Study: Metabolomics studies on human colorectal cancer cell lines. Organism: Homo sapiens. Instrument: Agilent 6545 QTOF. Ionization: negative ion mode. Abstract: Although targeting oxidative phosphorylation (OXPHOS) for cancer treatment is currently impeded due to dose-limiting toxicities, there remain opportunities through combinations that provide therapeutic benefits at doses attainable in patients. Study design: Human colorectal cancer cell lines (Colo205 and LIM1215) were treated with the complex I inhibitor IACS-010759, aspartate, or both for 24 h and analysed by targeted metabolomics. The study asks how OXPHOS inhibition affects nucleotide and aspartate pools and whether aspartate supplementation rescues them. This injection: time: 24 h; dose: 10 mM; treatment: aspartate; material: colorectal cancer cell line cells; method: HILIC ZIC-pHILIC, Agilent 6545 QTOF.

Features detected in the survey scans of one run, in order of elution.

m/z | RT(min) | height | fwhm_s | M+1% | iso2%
500.152 | 30.26 | 2.3e3 | 7 | - | -
190.031 | 30.27 | 9.6e3 | 124 | - | -
135.945 | 30.27 | 9.0e3 | 9 | - | -
95.980 | 30.27 | 8.8e3 | 11 | - | -
251.030 | 30.27 | 7.8e3 | 24 | - | -
634.075 | 30.27 | 7.1e3 | 114 | - | -
853.167 | 30.27 | 4.9e3 | 14 | 50 | -
483.882 | 30.27 | 4.9e3 | 16 | - | -
726.107 | 30.27 | 4.6e3 | 14 | 46 | -
291.160 | 30.27 | 4.6e3 | 16 | - | -
716.604 | 30.27 | 4.5e3 | 19 | 129 | -
396.887 | 30.27 | 3.6e3 | 7 | - | -
343.056 | 30.27 | 3.5e3 | 14 | - | -
500.839 | 30.27 | 3.3e3 | 9 | - | -
209.009 | 30.27 | 3.1e3 | 24 | - | -
666.831 | 30.27 | 3.1e3 | 14 | - | -
335.922 | 30.27 | 3.1e3 | 8 | - | -
587.856 | 30.27 | 2.8e3 | 22 | - | -
517.852 | 30.27 | 2.7e3 | 8 | - | -
1016.133 | 30.27 | 2.6e3 | 71 | - | -
599.598 | 30.27 | 2.5e3 | 11 | - | -
257.942 | 30.27 | 2.4e3 | 8 | - | -
647.823 | 30.27 | 2.4e3 | 9 | - | -
426.081 | 30.27 | 2.3e3 | 7 | - | -
648.820 | 30.27 | 2.3e3 | 11 | - | -
76.981 | 30.28 | 1.1e4 | 11 | - | -
439.875 | 30.28 | 6.7e3 | 10 | - | -
708.095 | 30.28 | 5.9e3 | 28 | 66 | -
232.926 | 30.28 | 4.9e3 | 8 | - | -
338.902 | 30.28 | 4.2e3 | 9 | - | -
527.068 | 30.28 | 4.1e3 | 3 | - | -
198.971 | 30.28 | 3.7e3 | 39 | - | -
508.064 | 30.28 | 2.9e3 | 45 | - | -
109.940 | 30.28 | 2.6e3 | 8 | - | -
687.120 | 30.28 | 2.3e3 | 41 | - | -
329.093 | 30.30 | 6.8e3 | 54 | 29 | -
342.026 | 30.30 | 6.0e3 | 93 | - | -
835.155 | 30.30 | 5.8e3 | 84 | - | -
717.601 | 30.30 | 4.4e3 | 14 | - | -
251.049 | 30.30 | 4.3e3 | 30 | - | -
818.146 | 30.30 | 3.9e3 | 72 | - | -
376.031 | 30.30 | 3.7e3 | 37 | - | -
342.047 | 30.30 | 3.7e3 | 5 | - | -
617.163 | 30.30 | 3.2e3 | 30 | - | -
561.867 | 30.30 | 2.9e3 | 26 | - | -
621.827 | 30.30 | 2.4e3 | 8 | - | -
128.021 | 30.31 | 6.8e3 | 39 | - | -
96.979 | 30.31 | 5.6e3 | 12 | - | -
329.114 | 30.31 | 3.6e3 | 90 | - | -
77.970 | 30.31 | 3.6e3 | 14 | - | -
257.925 | 30.31 | 3.5e3 | 11 | - | -
96.989 | 30.31 | 3.4e3 | 6 | - | -
594.990 | 30.31 | 3.3e3 | 12 | - | -
98.956 | 30.31 | 2.8e3 | 45 | - | -
66.010 | 30.31 | 2.6e3 | 62 | - | -
617.065 | 30.31 | 2.5e3 | 51 | - | -
834.166 | 30.31 | 2.4e3 | 10 | - | -
294.134 | 30.32 | 3.3e3 | 62 | - | -
635.077 | 30.32 | 2.7e3 | 45 | - | -
128.035 | 30.33 | 3.2e3 | 56 | - | -
606.107 | 30.33 | 2.7e3 | 66 | - | -
242.980 | 30.33 | 2.4e3 | 14 | - | -
86.000 | 30.35 | 1.0e4 | 86 | - | -
250.977 | 30.35 | 3.8e3 | 24 | - | -
250.993 | 30.35 | 2.4e3 | 10 | - | -
380.999 | 30.37 | 3.4e3 | 4 | - | -
494.993 | 30.41 | 6.5e3 | 15 | - | -
981.011 | 30.42 | 4.0e3 | 51 | - | -
603.987 | 30.42 | 2.7e3 | 7 | - | -
247.459 | 30.43 | 5.6e3 | 9 | - | -
424.912 | 30.43 | 2.4e3 | 16 | - | -
111.013 | 30.45 | 2.5e3 | 21 | - | -
255.233 | 30.48 | 1.2e4 | 79 | - | -
283.264 | 30.48 | 1.0e4 | 97 | - | -
346.935 | 30.53 | 2.4e3 | 41 | - | -
339.924 | 30.54 | 6.1e3 | 85 | - | -
347.125 | 30.54 | 2.4e3 | 30 | - | -
247.453 | 30.56 | 4.8e3 | 7 | - | -
416.111 | 30.57 | 4.2e3 | 10 | - | -
794.950 | 30.58 | 5.7e3 | 82 | - | -
245.917 | 30.60 | 2.5e3 | 45 | - | -
87.007 | 30.63 | 3.1e3 | 32 | - | -
744.982 | 30.63 | 2.6e3 | 6 | - | -
433.092 | 30.63 | 2.5e3 | 14 | - | -
250.976 | 30.65 | 3.3e3 | 25 | - | -
250.996 | 30.65 | 2.4e3 | 9 | - | -
337.926 | 30.66 | 1.2e4 | 36 | - | -
198.954 | 30.66 | 3.2e3 | 23 | - | -
164.984 | 30.67 | 9.1e3 | 43 | - | -
616.065 | 30.68 | 5.5e3 | 71 | - | -
436.111 | 30.69 | 5.4e3 | 5 | - | -
560.899 | 30.70 | 5.7e3 | 7 | - | -
331.001 | 30.70 | 2.8e3 | 16 | - | -
835.155 | 30.74 | 3.1e3 | 24 | - | -
938.004 | 30.77 | 3.4e3 | 108 | - | -
389.077 | 30.77 | 2.4e3 | 56 | - | -
844.946 | 30.78 | 3.7e3 | 44 | - | -
807.990 | 30.78 | 3.4e3 | 121 | - | -
616.090 | 30.78 | 3.1e3 | 5 | - | -
239.159 | 30.79 | 2.5e3 | 134 | - | -
373.104 | 30.80 | 3.3e3 | 75 | - | -
247.453 | 30.81 | 4.7e3 | 9 | - | -
138.019 | 30.84 | 2.6e3 | 41 | - | -
391.094 | 30.85 | 3.3e3 | 25 | - | -
433.068 | 30.86 | 5.4e3 | 68 | - | -
444.995 | 30.86 | 4.0e3 | 24 | - | -
163.988 | 30.87 | 4.3e3 | 44 | - | -
599.098 | 30.88 | 3.3e3 | 56 | - | -
471.966 | 30.89 | 5.8e3 | 6 | - | -
251.031 | 30.92 | 4.3e3 | 20 | - | -
141.924 | 30.92 | 2.5e3 | 40 | - | -
251.049 | 30.92 | 2.4e3 | 13 | - | -
828.989 | 30.93 | 3.3e3 | 126 | - | -
494.993 | 30.94 | 4.1e3 | 8 | - | -
339.221 | 30.94 | 2.8e3 | 13 | - | -
433.092 | 30.94 | 2.5e3 | 8 | - | -
603.959 | 30.96 | 6.0e3 | 106 | - | -
644.959 | 30.96 | 4.9e3 | 102 | - | -
331.001 | 30.97 | 3.0e3 | 6 | - | -
594.989 | 30.97 | 2.8e3 | 3 | - | -
262.989 | 30.99 | 4.0e3 | 63 | - | -
469.944 | 30.99 | 3.4e3 | 95 | - | -
258.923 | 30.99 | 2.5e3 | 7 | - | -
373.105 | 31.01 | 2.9e3 | 5 | - | -
800.135 | 31.02 | 3.0e3 | 53 | - | -
249.993 | 31.57 | 3.7e3 | 9 | - | -
119.050 | 31.91 | 9.8e3 | 5 | - | -
146.025 | 31.91 | 6.3e3 | 6 | - | -
799.129 | 31.91 | 6.2e3 | 5 | - | -
1169.971 | 31.91 | 5.8e3 | 5 | - | -
86.000 | 31.91 | 3.2e3 | 8 | - | -
190.015 | 31.93 | 1.1e4 | 6 | - | -
252.034 | 31.93 | 9.7e3 | 9 | - | -
